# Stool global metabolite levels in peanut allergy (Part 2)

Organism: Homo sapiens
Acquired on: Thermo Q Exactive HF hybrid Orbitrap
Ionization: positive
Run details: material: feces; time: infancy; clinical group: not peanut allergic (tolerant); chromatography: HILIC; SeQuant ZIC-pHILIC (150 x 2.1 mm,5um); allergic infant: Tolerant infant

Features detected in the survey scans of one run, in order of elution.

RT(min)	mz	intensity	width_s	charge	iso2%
9.95	145.8269	1.7e5	14	-	-
9.95	86.3551	8.2e4	16	-	-
9.95	234.1078	6.7e4	20	-	-
9.97	176.1281	2.6e5	18	-	-
9.97	145.8751	2.4e5	12	-	-
9.97	276.1437	9.9e4	12	-	-
9.97	77.8311	9.6e4	12	-	-
9.97	107.8726	8.6e4	13	-	-
9.97	77.7748	6.9e4	19	-	-
9.97	138.5568	6.6e4	9	-	-
9.99	145.7314	5.1e5	15	-	-
9.99	406.1304	5.0e5	15	1	-
9.99	203.1018	3.3e5	21	-	-
9.99	146.5054	2.9e5	17	-	-
9.99	128.9539	2.4e5	9	-	-
9.99	240.0609	2.3e5	10	-	-
9.99	159.1129	2.2e5	17	-	-
9.99	279.1002	1.8e5	9	-	-
9.99	107.8716	1.6e5	11	-	-
9.99	96.2210	1.5e5	5	-	-
9.99	77.9387	1.1e5	12	-	-
9.99	86.3593	1.0e5	11	-	-
9.99	121.7797	9.4e4	13	-	-
9.99	294.1185	9.1e4	24	-	-
9.99	96.2198	8.3e4	12	-	-
9.99	77.7634	8.1e4	16	-	-
9.99	70.6932	7.7e4	15	-	-
9.99	70.6925	6.5e4	16	-	-
10.01	406.1340	5.1e5	15	1	-
10.01	203.1034	4.6e5	14	-	-
10.01	146.5057	3.5e5	11	-	-
10.01	146.3607	1.8e5	9	-	-
10.01	184.4693	8.9e4	13	-	-
10.01	319.0989	8.3e4	15	-	-
10.01	77.9407	8.0e4	9	-	-
10.01	70.6906	7.0e4	13	-	-
10.01	77.7975	6.9e4	21	-	-
10.01	96.2235	6.5e4	9	-	-
10.03	147.0763	3.3e5	14	-	-
10.03	282.1175	2.5e5	18	-	-
